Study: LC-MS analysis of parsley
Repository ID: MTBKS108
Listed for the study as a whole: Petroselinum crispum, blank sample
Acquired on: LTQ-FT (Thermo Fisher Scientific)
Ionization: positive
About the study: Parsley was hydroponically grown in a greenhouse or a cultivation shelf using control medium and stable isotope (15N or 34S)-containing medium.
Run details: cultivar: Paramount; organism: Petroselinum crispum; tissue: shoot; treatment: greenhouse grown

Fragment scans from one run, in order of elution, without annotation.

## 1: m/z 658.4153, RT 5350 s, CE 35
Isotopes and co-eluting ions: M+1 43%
(253.2191 | 10); (308.3838 | 6); (352.2573 | 8); (368.9795 | 6); (415.3271 | 8); (444.3245 | 10); (453.3418 | 8); (461.4376 | 41); (462.4476 | 100); (469.2833 | 6); (479.7959 | 15); (480.4489 | 17); (495.9999 | 6); (518.5350 | 17); (606.2023 | 74); (615.5239 | 7); (624.4438 | 11); (641.5136 | 8)

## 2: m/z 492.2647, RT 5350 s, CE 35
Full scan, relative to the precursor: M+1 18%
(208.8227 | 7); (211.0711 | 5); (239.1933 | 11); (255.1328 | 7); (281.8118 | 4); (282.8713 | 10); (341.9795 | 4); (342.8488 | 6); (380.2112 | 4); (381.9706 | 5); (382.9255 | 31); (383.9926 | 36); (384.9672 | 100); (404.3044 | 5); (434.4290 | 9); (456.6913 | 23); (473.4081 | 5); (474.5243 | 51)

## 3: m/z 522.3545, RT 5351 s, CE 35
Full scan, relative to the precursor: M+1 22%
(184.0435 | 34); (337.2687 | 8); (504.3554 | 100)

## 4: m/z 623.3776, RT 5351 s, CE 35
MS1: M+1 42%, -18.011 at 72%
(227.2364 | 22); (323.3605 | 13); (363.2271 | 10); (409.3773 | 10); (431.1669 | 32); (451.2227 | 10); (493.3699 | 25); (507.3859 | 11); (521.3188 | 13); (535.3581 | 11); (537.4373 | 21); (563.2667 | 19); (564.7321 | 17); (569.3345 | 17); (587.4694 | 58); (591.4221 | 13); (604.8568 | 9); (605.5029 | 100)

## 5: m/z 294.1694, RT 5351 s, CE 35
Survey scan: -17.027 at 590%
(101.9240 | 8); (124.0785 | 6); (164.2095 | 12); (166.0782 | 14); (206.0393 | 12); (234.0831 | 16); (236.1224 | 24); (238.0848 | 8); (240.2936 | 12); (247.9461 | 15); (249.0724 | 29); (249.9999 | 14); (252.1943 | 12); (258.3062 | 13); (266.1831 | 22); (276.1696 | 100); (276.9767 | 54); (278.9861 | 11)

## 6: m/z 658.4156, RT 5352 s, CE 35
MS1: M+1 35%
(308.1653 | 5); (353.2462 | 5); (397.0979 | 5); (399.1306 | 5); (431.3048 | 6); (444.4469 | 9); (455.4343 | 4); (461.3502 | 27); (462.3765 | 100); (479.6595 | 7); (480.3255 | 15); (497.3699 | 8); (518.4016 | 10); (527.1142 | 4); (601.5145 | 11); (606.4556 | 37); (623.9775 | 5); (641.2852 | 30)

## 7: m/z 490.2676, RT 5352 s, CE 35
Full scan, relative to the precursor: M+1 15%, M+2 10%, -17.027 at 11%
(165.0291 | 8); (165.9939 | 7); (166.8802 | 8); (208.9157 | 5); (239.1498 | 17); (252.9736 | 10); (253.9530 | 7); (265.1417 | 6); (283.2847 | 9); (326.9711 | 9); (342.9220 | 8); (382.9074 | 46); (384.0894 | 27); (384.8422 | 100); (414.9521 | 7); (456.7137 | 46); (474.1849 | 55); (474.9533 | 23)

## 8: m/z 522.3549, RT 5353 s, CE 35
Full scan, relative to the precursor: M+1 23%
(184.0551 | 32); (337.3728 | 5); (504.3429 | 100)

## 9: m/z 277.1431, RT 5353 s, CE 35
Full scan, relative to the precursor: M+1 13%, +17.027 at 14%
(82.9495 | 92); (83.9128 | 35); (92.9429 | 12); (110.0200 | 24); (123.9476 | 30); (148.0659 | 42); (196.1411 | 19); (216.0752 | 13); (218.1703 | 26); (222.1629 | 12); (232.0710 | 13); (235.2818 | 50); (236.1619 | 58); (236.9382 | 32); (241.7433 | 18); (248.2820 | 23); (250.1962 | 66); (260.1210 | 100)

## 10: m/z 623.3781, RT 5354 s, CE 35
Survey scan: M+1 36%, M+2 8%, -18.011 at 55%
(227.1568 | 17); (305.3771 | 24); (308.8860 | 23); (321.2873 | 15); (371.3499 | 21); (393.4336 | 13); (395.2634 | 15); (419.2774 | 15); (433.2787 | 22); (453.3413 | 23); (479.2645 | 27); (493.4317 | 14); (507.4566 | 12); (563.2928 | 51); (567.3493 | 28); (577.3757 | 21); (587.2637 | 16); (605.3919 | 100)

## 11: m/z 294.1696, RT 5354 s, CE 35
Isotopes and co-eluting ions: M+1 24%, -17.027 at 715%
(128.1708 | 5); (169.9918 | 4); (175.9441 | 4); (190.1204 | 5); (194.0788 | 6); (224.0857 | 4); (231.1641 | 5); (234.1186 | 5); (249.2049 | 10); (252.3105 | 6); (252.9161 | 5); (258.1849 | 12); (266.2142 | 31); (267.1324 | 5); (275.0704 | 8); (276.2296 | 100); (277.2201 | 16); (278.8344 | 9)

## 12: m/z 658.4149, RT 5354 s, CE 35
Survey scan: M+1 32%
(234.1574 | 5); (307.2027 | 4); (308.3071 | 4); (310.1296 | 3); (408.3004 | 6); (444.3173 | 8); (461.3843 | 19); (462.4615 | 100); (464.3158 | 4); (469.2778 | 3); (477.5237 | 3); (480.3057 | 20); (518.3793 | 3); (525.3408 | 6); (606.3646 | 47); (623.8578 | 9); (624.6252 | 5); (641.3170 | 15)

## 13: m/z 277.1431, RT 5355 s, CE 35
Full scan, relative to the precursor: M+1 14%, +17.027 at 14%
(84.0009 | 38); (110.1217 | 23); (124.0411 | 13); (148.0386 | 34); (164.0827 | 9); (165.1271 | 9); (170.0573 | 11); (178.0367 | 8); (194.1921 | 22); (195.1776 | 11); (201.0942 | 10); (218.1118 | 16); (220.1207 | 12); (231.9195 | 28); (235.2334 | 29); (236.2244 | 54); (260.2012 | 100); (261.1050 | 30)

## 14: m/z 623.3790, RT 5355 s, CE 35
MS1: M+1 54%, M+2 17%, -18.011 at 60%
(227.2653 | 9); (307.3332 | 9); (325.3545 | 14); (370.9597 | 7); (431.3382 | 15); (449.4431 | 13); (459.3354 | 7); (479.1754 | 10); (493.4893 | 8); (505.4966 | 7); (535.3801 | 9); (537.5783 | 7); (545.3311 | 13); (563.5738 | 12); (569.2809 | 12); (587.4128 | 26); (591.4104 | 8); (605.3508 | 100)

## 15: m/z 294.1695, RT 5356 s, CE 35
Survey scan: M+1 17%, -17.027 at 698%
(98.9402 | 13); (177.1559 | 8); (181.1044 | 6); (186.8924 | 7); (234.2153 | 22); (236.1780 | 14); (240.2439 | 14); (249.1098 | 26); (252.2492 | 14); (258.1302 | 17); (259.1522 | 6); (266.3163 | 17); (276.3428 | 100); (277.1719 | 14); (279.1021 | 11); (280.9681 | 7); (285.1649 | 20); (286.0722 | 6)

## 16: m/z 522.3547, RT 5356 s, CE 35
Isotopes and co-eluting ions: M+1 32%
(183.9740 | 22); (185.0172 | 6); (463.1849 | 3); (465.3737 | 2); (505.3183 | 100)

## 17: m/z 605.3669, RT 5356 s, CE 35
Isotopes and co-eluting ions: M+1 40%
(225.0905 | 11); (229.1689 | 21); (299.1672 | 12); (323.3105 | 23); (341.3580 | 18); (355.2360 | 10); (359.2104 | 10); (377.1577 | 19); (397.4350 | 10); (415.3317 | 36); (433.2549 | 41); (461.2203 | 10); (531.1998 | 18); (545.3492 | 15); (551.4548 | 16); (568.9780 | 13); (569.5910 | 29); (587.3032 | 100)

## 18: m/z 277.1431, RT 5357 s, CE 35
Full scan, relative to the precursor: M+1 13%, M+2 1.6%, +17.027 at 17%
(82.9715 | 100); (83.9657 | 67); (110.0108 | 12); (138.0235 | 13); (163.8549 | 11); (195.0687 | 13); (199.8197 | 11); (200.9849 | 9); (207.1323 | 12); (219.0549 | 14); (220.1696 | 12); (221.9915 | 17); (232.2820 | 12); (235.1308 | 34); (236.2289 | 38); (241.8180 | 20); (250.3124 | 43); (260.1425 | 84)

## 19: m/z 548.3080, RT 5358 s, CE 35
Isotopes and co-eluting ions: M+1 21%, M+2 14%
(234.9291 | 2); (407.2303 | 3); (424.7567 | 3); (441.1057 | 100); (487.4042 | 4); (512.5563 | 3); (529.4000 | 12); (530.2031 | 11); (530.8168 | 8)

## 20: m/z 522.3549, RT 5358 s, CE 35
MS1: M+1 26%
(183.9838 | 27); (185.1233 | 6); (338.2442 | 4); (505.4604 | 100)

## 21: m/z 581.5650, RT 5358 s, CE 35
(291.2563 | 47); (393.3295 | 37); (410.0973 | 78); (411.2084 | 100); (464.8925 | 82); (465.5666 | 48); (467.2294 | 41); (479.4465 | 47); (483.2377 | 37); (493.2491 | 48); (519.8749 | 52); (521.3640 | 99); (527.3447 | 36); (535.4083 | 42); (537.2995 | 44); (562.8367 | 82); (563.6080 | 92); (564.4731 | 39)

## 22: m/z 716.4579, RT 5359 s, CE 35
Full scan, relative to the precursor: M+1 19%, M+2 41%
(208.0024 | 21); (227.0650 | 17); (308.1752 | 14); (346.4140 | 17); (477.1549 | 19); (482.4570 | 21); (491.2756 | 100); (500.2673 | 18); (504.5493 | 18); (535.7446 | 17); (546.4667 | 17); (581.6823 | 15); (628.0246 | 48); (663.2548 | 30); (670.6631 | 15); (680.8745 | 59); (698.1208 | 49); (699.3512 | 64)

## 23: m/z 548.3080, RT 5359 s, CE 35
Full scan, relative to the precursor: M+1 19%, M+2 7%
(406.4809 | 3); (441.0850 | 100); (487.2952 | 5); (512.9592 | 3); (529.3813 | 11); (530.2222 | 8); (530.9399 | 9)

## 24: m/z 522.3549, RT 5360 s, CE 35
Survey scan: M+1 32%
(184.0097 | 23); (184.9943 | 5); (463.3856 | 3); (505.3699 | 100)

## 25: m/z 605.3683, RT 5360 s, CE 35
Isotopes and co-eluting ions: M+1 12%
(195.1516 | 13); (221.1764 | 11); (229.1833 | 29); (245.2625 | 11); (251.1283 | 15); (299.2360 | 16); (323.2095 | 26); (341.2864 | 39); (355.3250 | 16); (357.3417 | 11); (359.2025 | 29); (397.2922 | 14); (403.2355 | 11); (415.3605 | 18); (433.2221 | 31); (545.3148 | 18); (569.3845 | 32); (587.3332 | 100)

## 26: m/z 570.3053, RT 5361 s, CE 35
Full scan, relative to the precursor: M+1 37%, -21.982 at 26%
(261.2685 | 32); (352.1799 | 20); (381.4537 | 20); (382.1161 | 33); (387.3895 | 27); (424.0867 | 18); (463.3156 | 20); (471.5260 | 34); (472.6603 | 24); (492.3831 | 22); (510.5395 | 25); (512.3245 | 20); (520.9230 | 40); (524.1370 | 41); (534.4126 | 50); (552.3445 | 100); (553.1712 | 71); (561.0028 | 19)

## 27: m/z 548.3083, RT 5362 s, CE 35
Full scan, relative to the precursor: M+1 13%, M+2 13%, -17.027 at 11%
(406.3923 | 3); (407.3464 | 2); (425.0162 | 2); (441.1130 | 100); (486.2849 | 6); (487.3344 | 3); (529.3762 | 15); (530.4985 | 18)

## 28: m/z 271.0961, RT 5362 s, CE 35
(152.9405 | 7); (202.9895 | 100); (215.0577 | 4); (229.0486 | 3); (252.2729 | 3); (253.0931 | 5)

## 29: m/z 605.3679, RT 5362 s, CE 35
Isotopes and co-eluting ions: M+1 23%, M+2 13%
(227.1516 | 10); (229.1412 | 26); (249.2789 | 12); (305.1765 | 13); (323.2843 | 12); (325.2281 | 11); (341.2878 | 28); (343.3627 | 10); (355.1970 | 17); (359.1671 | 19); (377.2621 | 11); (415.2070 | 18); (433.2914 | 44); (513.2722 | 9); (531.1703 | 13); (545.4294 | 13); (569.3477 | 34); (587.3690 | 100)

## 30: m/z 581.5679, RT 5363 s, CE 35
(269.0325 | 40); (279.0907 | 21); (341.2234 | 25); (393.2047 | 74); (395.0593 | 34); (410.2099 | 72); (411.2991 | 95); (423.3696 | 30); (451.3344 | 30); (464.4546 | 54); (465.2786 | 82); (483.1239 | 42); (493.3992 | 47); (521.4239 | 52); (523.3306 | 52); (535.1982 | 34); (563.2557 | 100); (564.4267 | 30)

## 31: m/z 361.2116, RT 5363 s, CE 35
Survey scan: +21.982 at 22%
(107.0743 | 6); (122.9099 | 16); (134.1560 | 9); (161.1695 | 9); (223.2387 | 9); (244.9851 | 7); (249.1042 | 7); (276.9401 | 23); (279.2184 | 15); (287.1616 | 16); (301.0830 | 26); (311.1251 | 6); (315.1420 | 7); (316.2916 | 5); (323.3000 | 9); (333.2012 | 69); (343.2440 | 100); (344.4096 | 7)

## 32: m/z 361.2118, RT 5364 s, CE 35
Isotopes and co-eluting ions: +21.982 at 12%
(187.1095 | 19); (202.9632 | 12); (230.8243 | 16); (233.1999 | 19); (261.1435 | 13); (263.0649 | 18); (271.2697 | 24); (279.2231 | 50); (287.2636 | 16); (301.2189 | 18); (303.1945 | 21); (304.8199 | 33); (307.3219 | 13); (319.2048 | 14); (325.3401 | 54); (329.1855 | 25); (333.1022 | 39); (343.2319 | 100)

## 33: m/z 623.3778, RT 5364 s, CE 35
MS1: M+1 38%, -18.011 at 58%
(227.1343 | 13); (241.2956 | 8); (326.8373 | 8); (341.0286 | 6); (342.3665 | 10); (373.2865 | 13); (380.2841 | 6); (516.2960 | 7); (532.1421 | 11); (536.1066 | 6); (564.4205 | 35); (565.4676 | 12); (580.5679 | 8); (584.1591 | 14); (588.2843 | 25); (592.1233 | 12); (606.2623 | 100); (607.0656 | 7)

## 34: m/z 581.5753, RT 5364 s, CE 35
(270.2181 | 18); (287.1045 | 14); (337.2404 | 23); (349.2021 | 27); (367.2767 | 15); (393.0739 | 32); (409.3972 | 18); (410.2209 | 40); (411.1884 | 69); (449.2667 | 26); (465.1279 | 22); (483.0541 | 58); (507.4206 | 19); (521.4855 | 45); (537.5794 | 16); (545.2584 | 19); (563.2304 | 100); (564.0925 | 17)

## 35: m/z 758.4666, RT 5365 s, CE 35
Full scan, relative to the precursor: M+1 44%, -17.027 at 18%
(349.3030 | 14); (351.3281 | 13); (423.3262 | 12); (461.4403 | 72); (462.4011 | 100); (467.3118 | 26); (511.4580 | 14); (519.3819 | 40); (529.3067 | 21); (530.3482 | 42); (547.9742 | 26); (606.5467 | 39); (639.4928 | 22); (671.6103 | 20); (685.4756 | 13); (699.2446 | 24); (705.4163 | 12); (741.1518 | 39)

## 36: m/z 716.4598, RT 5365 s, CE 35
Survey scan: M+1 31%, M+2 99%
(325.3373 | 37); (380.3747 | 23); (455.2169 | 29); (486.2181 | 22); (491.4390 | 67); (495.3531 | 20); (542.1983 | 28); (577.3316 | 55); (644.4137 | 25); (658.7266 | 25); (664.4083 | 30); (669.2652 | 45); (678.3791 | 28); (682.6670 | 100); (686.1870 | 19); (700.1618 | 97); (701.0588 | 26); (702.4092 | 26)

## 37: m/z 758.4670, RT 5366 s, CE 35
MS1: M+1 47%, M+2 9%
(307.2670 | 10); (443.3787 | 12); (461.3089 | 100); (465.2955 | 15); (466.3694 | 19); (500.5030 | 3); (511.5375 | 11); (529.3928 | 28); (533.2874 | 22); (534.3157 | 23); (547.4516 | 11); (561.1887 | 5); (578.3732 | 4); (605.4156 | 17); (623.1492 | 3); (713.5419 | 3); (739.5292 | 3); (740.6115 | 4)

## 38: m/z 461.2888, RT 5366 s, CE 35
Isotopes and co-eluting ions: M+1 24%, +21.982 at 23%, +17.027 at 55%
(146.8674 | 7); (185.0477 | 7); (193.0005 | 13); (229.2464 | 8); (243.1606 | 7); (271.0780 | 12); (279.2845 | 58); (296.9075 | 43); (327.1182 | 6); (345.1928 | 8); (349.1651 | 6); (351.3122 | 34); (363.2148 | 17); (369.2530 | 50); (377.2540 | 7); (387.1290 | 15); (402.9318 | 8); (443.3305 | 100)

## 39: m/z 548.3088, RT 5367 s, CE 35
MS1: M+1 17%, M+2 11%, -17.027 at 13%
(191.0117 | 2); (234.8395 | 2); (301.0777 | 5); (391.3376 | 3); (408.4612 | 2); (441.1270 | 35); (442.1129 | 100); (445.4207 | 2); (489.4732 | 3); (512.8862 | 3); (530.5992 | 14); (531.4559 | 21); (532.1761 | 3)

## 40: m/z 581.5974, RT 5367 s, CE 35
(251.2569 | 28); (269.1080 | 20); (287.2841 | 29); (349.3500 | 29); (353.2959 | 17); (393.2961 | 40); (411.3287 | 75); (421.1411 | 21); (464.9789 | 16); (477.4025 | 19); (479.0210 | 16); (489.4171 | 22); (509.2991 | 16); (521.4048 | 46); (523.4258 | 27); (537.3561 | 16); (563.2293 | 100); (564.2186 | 27)

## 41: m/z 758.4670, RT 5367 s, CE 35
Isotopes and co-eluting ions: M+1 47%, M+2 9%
(253.2490 | 21); (307.0070 | 29); (437.4266 | 20); (444.1326 | 43); (461.4086 | 61); (462.4196 | 100); (503.5323 | 27); (512.3967 | 27); (530.3053 | 52); (534.5753 | 32); (543.6114 | 21); (548.6457 | 26); (599.4488 | 26); (606.4690 | 37); (671.1100 | 23); (696.7287 | 23); (699.5021 | 20); (740.7129 | 25)

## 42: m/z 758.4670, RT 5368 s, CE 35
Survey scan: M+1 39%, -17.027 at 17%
(307.1819 | 13); (369.3864 | 12); (437.4158 | 4); (443.3593 | 13); (461.3981 | 100); (465.1992 | 29); (466.4176 | 21); (479.3583 | 21); (511.6104 | 13); (529.2564 | 30); (533.4119 | 15); (534.3716 | 22); (543.7053 | 4); (547.2047 | 18); (561.3572 | 5); (605.3875 | 10); (717.4794 | 3); (740.3502 | 7)

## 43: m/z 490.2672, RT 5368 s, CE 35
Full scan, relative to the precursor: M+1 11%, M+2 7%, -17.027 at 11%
(164.9962 | 14); (183.2352 | 9); (252.8517 | 11); (265.0139 | 6); (280.7603 | 5); (320.3172 | 5); (325.1461 | 6); (341.1105 | 7); (365.0244 | 5); (368.6602 | 6); (381.0124 | 9); (382.8230 | 100); (402.2284 | 8); (412.9920 | 8); (431.5311 | 4); (454.7569 | 22); (472.3443 | 37); (473.2134 | 12)

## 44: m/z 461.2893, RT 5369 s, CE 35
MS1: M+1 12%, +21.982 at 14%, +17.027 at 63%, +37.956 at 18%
(147.1383 | 6); (193.0365 | 13); (208.9925 | 8); (229.1136 | 6); (255.1549 | 9); (261.1967 | 11); (271.1303 | 7); (279.2573 | 56); (296.9964 | 29); (329.2435 | 6); (345.4230 | 9); (351.3599 | 23); (369.3954 | 52); (387.2060 | 18); (407.1982 | 8); (415.3756 | 7); (425.4081 | 10); (443.2296 | 100)

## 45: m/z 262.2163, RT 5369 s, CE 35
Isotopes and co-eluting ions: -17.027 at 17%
(104.9774 | 58); (121.9858 | 100); (123.0989 | 2)

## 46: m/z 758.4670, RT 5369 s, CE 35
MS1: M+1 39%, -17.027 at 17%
(461.5388 | 51); (462.3878 | 100); (467.2417 | 20); (471.4572 | 17); (512.4304 | 28); (514.9309 | 20); (519.2593 | 16); (529.7312 | 19); (530.4786 | 76); (533.4523 | 32); (534.3442 | 26); (535.4819 | 21); (548.6275 | 21); (571.3129 | 32); (606.4345 | 31); (643.2465 | 21); (710.0558 | 18); (741.3645 | 27)

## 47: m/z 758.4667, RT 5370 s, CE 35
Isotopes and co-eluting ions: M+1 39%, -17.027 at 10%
(228.8827 | 6); (307.3279 | 18); (312.0447 | 7); (369.4064 | 6); (443.3336 | 14); (461.4589 | 100); (465.2748 | 35); (466.3073 | 35); (479.4160 | 21); (481.2442 | 6); (511.4660 | 14); (529.4440 | 55); (533.3141 | 18); (534.3741 | 36); (544.0938 | 7); (547.2853 | 26); (596.4787 | 6); (605.4017 | 14)

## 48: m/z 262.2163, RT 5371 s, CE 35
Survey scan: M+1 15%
(105.0266 | 53); (121.9778 | 100)

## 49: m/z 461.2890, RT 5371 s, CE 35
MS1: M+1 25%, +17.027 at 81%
(183.0109 | 8); (193.0533 | 23); (207.0384 | 21); (211.0090 | 14); (239.1032 | 9); (243.2521 | 9); (261.3161 | 23); (271.2715 | 10); (279.2516 | 63); (297.2581 | 37); (369.4334 | 39); (373.1597 | 8); (377.1407 | 14); (387.1995 | 23); (403.4043 | 9); (407.3289 | 7); (425.1996 | 18); (443.3531 | 100)

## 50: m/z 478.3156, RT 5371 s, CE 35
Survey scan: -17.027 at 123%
(231.0614 | 27); (272.0995 | 25); (279.1441 | 34); (286.8522 | 23); (296.2993 | 23); (328.2938 | 21); (338.1995 | 22); (350.3955 | 23); (390.1806 | 25); (418.1464 | 21); (419.3772 | 35); (420.3846 | 100); (434.4324 | 25); (442.3844 | 20); (447.0294 | 71); (448.8002 | 19); (460.2113 | 68); (461.3712 | 41)

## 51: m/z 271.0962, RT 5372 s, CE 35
(153.0211 | 11); (203.0891 | 100); (215.0292 | 3); (225.0914 | 3); (229.1026 | 6); (252.0894 | 4); (253.1051 | 6)

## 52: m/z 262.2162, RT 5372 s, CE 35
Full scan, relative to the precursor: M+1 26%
(104.9359 | 55); (121.9648 | 100)

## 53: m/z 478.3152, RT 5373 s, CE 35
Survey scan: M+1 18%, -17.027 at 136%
(237.0563 | 32); (255.1425 | 32); (263.9614 | 33); (295.1252 | 34); (296.7677 | 56); (309.2522 | 28); (315.1530 | 29); (377.3232 | 27); (390.3160 | 100); (404.2860 | 32); (411.0683 | 32); (415.1921 | 45); (420.3108 | 47); (425.3245 | 35); (432.3960 | 50); (442.3566 | 35); (453.1582 | 34); (460.3720 | 80)

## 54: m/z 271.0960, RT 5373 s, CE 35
(153.0044 | 6); (202.9824 | 100); (229.1458 | 2); (253.0813 | 4)

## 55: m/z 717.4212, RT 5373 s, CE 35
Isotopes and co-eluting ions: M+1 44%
(292.2430 | 41); (332.8883 | 44); (348.4213 | 53); (365.4075 | 44); (395.7230 | 41); (458.3486 | 49); (481.3105 | 51); (492.5522 | 67); (586.6531 | 56); (600.4611 | 78); (636.4506 | 49); (653.7742 | 42); (660.7079 | 40); (673.4082 | 100); (682.3494 | 40); (693.9913 | 46); (699.8825 | 56); (700.6619 | 79)

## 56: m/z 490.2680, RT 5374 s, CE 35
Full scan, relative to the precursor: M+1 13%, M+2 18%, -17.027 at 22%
(165.1131 | 16); (264.9605 | 20); (294.9734 | 14); (299.2350 | 15); (341.0040 | 17); (368.3066 | 11); (380.8281 | 16); (383.2002 | 61); (408.6854 | 15); (432.1745 | 14); (433.7894 | 16); (440.9398 | 11); (444.4329 | 15); (454.9164 | 43); (462.2641 | 23); (471.8455 | 17); (472.5402 | 100); (473.3973 | 55)

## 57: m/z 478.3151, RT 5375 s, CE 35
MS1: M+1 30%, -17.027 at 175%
(154.8204 | 10); (246.0948 | 11); (272.9519 | 24); (308.3129 | 30); (323.2024 | 22); (383.0520 | 18); (396.0099 | 17); (407.2261 | 12); (416.3038 | 10); (418.4519 | 62); (421.4373 | 27); (422.2092 | 23); (425.2034 | 14); (433.4857 | 32); (443.0626 | 38); (449.9565 | 10); (460.5316 | 100); (461.4409 | 11)

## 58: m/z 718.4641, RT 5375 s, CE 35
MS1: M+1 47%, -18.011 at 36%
(227.9669 | 37); (268.0344 | 60); (309.2947 | 36); (324.2590 | 43); (374.8684 | 38); (394.3809 | 40); (556.5593 | 43); (588.4308 | 46); (610.3719 | 42); (612.8375 | 45); (654.3251 | 59); (675.8995 | 37); (682.6081 | 36); (683.3867 | 46); (685.5652 | 36); (699.8704 | 86); (700.5945 | 100); (701.6851 | 64)

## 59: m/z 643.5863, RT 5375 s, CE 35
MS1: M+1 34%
(253.0753 | 23); (315.1280 | 26); (341.1570 | 20); (372.2200 | 24); (383.3472 | 24); (411.3842 | 42); (429.4290 | 33); (443.2000 | 25); (480.3334 | 23); (499.1207 | 24); (537.1522 | 20); (539.5054 | 20); (555.4178 | 98); (558.1806 | 21); (589.9658 | 56); (597.3192 | 26); (600.3734 | 25); (625.4551 | 100)

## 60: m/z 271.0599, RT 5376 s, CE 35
(152.9428 | 7); (202.9885 | 100); (228.9576 | 3); (252.1949 | 3); (253.1879 | 3)

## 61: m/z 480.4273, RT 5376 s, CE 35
(265.1571 | 8); (283.2695 | 11); (332.1464 | 13); (335.2012 | 8); (336.1436 | 10); (339.2310 | 15); (366.1288 | 19); (378.3172 | 8); (380.7088 | 8); (390.2355 | 10); (412.2740 | 21); (419.1130 | 11); (420.3513 | 23); (423.4373 | 8); (437.4250 | 11); (439.4115 | 11); (462.2659 | 100); (463.5408 | 17)

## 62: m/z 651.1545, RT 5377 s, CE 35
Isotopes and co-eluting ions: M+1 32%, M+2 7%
(271.1373 | 100); (433.0954 | 4); (475.1830 | 3); (519.1179 | 63); (565.0450 | 6); (633.3289 | 3)

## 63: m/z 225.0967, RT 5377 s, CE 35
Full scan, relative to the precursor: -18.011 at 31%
(104.9711 | 14); (123.0664 | 5); (128.9546 | 5); (141.0970 | 6); (146.8744 | 10); (160.9853 | 4); (165.0526 | 13); (167.0820 | 9); (169.0985 | 6); (179.1215 | 27); (181.1118 | 4); (182.9610 | 25); (183.9689 | 57); (189.1719 | 11); (197.0463 | 14); (207.0026 | 100); (208.0666 | 16); (209.0882 | 13)

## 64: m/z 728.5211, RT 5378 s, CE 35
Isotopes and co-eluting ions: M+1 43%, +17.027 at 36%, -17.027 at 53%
(279.7906 | 18); (307.0417 | 23); (309.0462 | 25); (366.7131 | 19); (406.3948 | 42); (495.4177 | 33); (513.1213 | 36); (524.2944 | 21); (531.4656 | 56); (597.9029 | 24); (599.6316 | 100); (664.2058 | 25); (666.3841 | 18); (675.3100 | 28); (682.6176 | 29); (693.4806 | 30); (710.1561 | 37); (711.2148 | 94)

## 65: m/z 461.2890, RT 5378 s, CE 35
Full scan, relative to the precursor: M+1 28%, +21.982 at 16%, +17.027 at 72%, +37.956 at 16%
(193.0857 | 11); (194.1493 | 15); (198.1397 | 11); (239.2988 | 9); (279.2986 | 33); (280.2793 | 45); (298.1979 | 13); (352.3299 | 14); (369.3644 | 15); (370.3543 | 15); (388.3942 | 13); (402.3288 | 22); (404.3684 | 14); (405.4600 | 22); (406.3280 | 10); (416.2345 | 13); (427.0389 | 9); (444.3358 | 100)

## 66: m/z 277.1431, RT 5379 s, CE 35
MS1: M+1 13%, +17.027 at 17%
(82.9078 | 100); (94.9672 | 7); (136.1085 | 12); (148.8979 | 8); (151.1421 | 8); (162.9496 | 7); (167.1062 | 5); (195.0416 | 10); (199.1932 | 6); (201.1599 | 6); (217.0067 | 13); (221.0153 | 14); (231.2057 | 10); (235.2072 | 94); (248.3098 | 23); (249.1435 | 21); (258.2745 | 7); (259.2550 | 36)

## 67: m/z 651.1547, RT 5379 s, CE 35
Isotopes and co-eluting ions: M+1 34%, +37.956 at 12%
(271.0426 | 100); (403.0687 | 2); (433.1553 | 5); (475.1473 | 5); (519.1740 | 58); (565.1523 | 6); (591.5932 | 3); (632.7603 | 2)

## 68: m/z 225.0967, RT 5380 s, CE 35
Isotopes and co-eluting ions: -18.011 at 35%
(105.0248 | 10); (113.0478 | 4); (123.1278 | 6); (141.0334 | 5); (146.9814 | 11); (149.0912 | 5); (155.0949 | 15); (165.0586 | 20); (167.0281 | 5); (169.0541 | 13); (179.1292 | 12); (183.0195 | 27); (183.9737 | 74); (188.9803 | 19); (197.1480 | 14); (207.0572 | 100); (208.1723 | 21); (209.1441 | 9)

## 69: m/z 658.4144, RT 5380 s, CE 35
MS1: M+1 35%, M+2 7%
(223.0088 | 4); (229.0627 | 8); (373.1627 | 3); (442.9880 | 2); (461.4004 | 100); (471.0005 | 3); (479.2845 | 17); (517.3939 | 7); (556.4755 | 2); (565.1729 | 3); (587.0942 | 3); (595.0850 | 4); (605.4085 | 41); (623.2275 | 14); (637.6614 | 3); (639.4836 | 2); (640.5012 | 4); (641.4003 | 3)

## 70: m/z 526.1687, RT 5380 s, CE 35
(184.0336 | 9); (186.0511 | 8); (295.1713 | 10); (311.1428 | 7); (313.1821 | 9); (327.3028 | 6); (346.9596 | 6); (351.3056 | 8); (390.6631 | 7); (396.4274 | 5); (411.2696 | 8); (437.2714 | 9); (447.2597 | 6); (451.1451 | 9); (482.1912 | 12); (507.4606 | 100); (508.3399 | 34); (509.2136 | 17)

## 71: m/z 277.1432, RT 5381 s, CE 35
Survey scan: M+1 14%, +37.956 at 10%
(83.0194 | 49); (91.0286 | 5); (122.0574 | 5); (123.1260 | 6); (166.9709 | 7); (185.1668 | 5); (195.1770 | 13); (201.2214 | 5); (221.1488 | 9); (233.2273 | 6); (235.1404 | 100); (241.1197 | 7); (241.7776 | 4); (245.0927 | 7); (248.3041 | 10); (249.1257 | 9); (259.1129 | 62); (260.0102 | 5)

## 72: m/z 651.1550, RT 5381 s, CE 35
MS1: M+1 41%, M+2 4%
(271.0270 | 100); (403.1337 | 3); (433.0469 | 5); (475.1393 | 2); (519.0609 | 70); (565.0705 | 6); (633.3804 | 2)

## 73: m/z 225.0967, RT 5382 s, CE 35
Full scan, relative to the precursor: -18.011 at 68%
(100.1060 | 5); (104.9763 | 10); (122.9850 | 8); (141.0121 | 7); (146.9495 | 7); (164.9839 | 15); (166.9385 | 7); (169.0695 | 11); (179.1168 | 13); (182.9657 | 34); (183.8963 | 72); (189.1929 | 12); (195.0794 | 6); (197.1422 | 12); (206.9829 | 100); (208.2368 | 14); (209.0697 | 9); (210.1039 | 7)

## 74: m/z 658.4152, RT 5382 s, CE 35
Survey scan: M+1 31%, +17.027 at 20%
(307.2762 | 11); (321.0876 | 5); (452.5037 | 6); (461.3137 | 100); (465.5337 | 4); (466.8543 | 4); (479.3296 | 10); (528.3110 | 4); (564.3604 | 6); (569.4501 | 4); (598.5553 | 7); (605.2891 | 32); (605.9760 | 4); (623.1251 | 11); (626.7551 | 6); (630.4693 | 5); (639.7941 | 7); (640.7158 | 5)
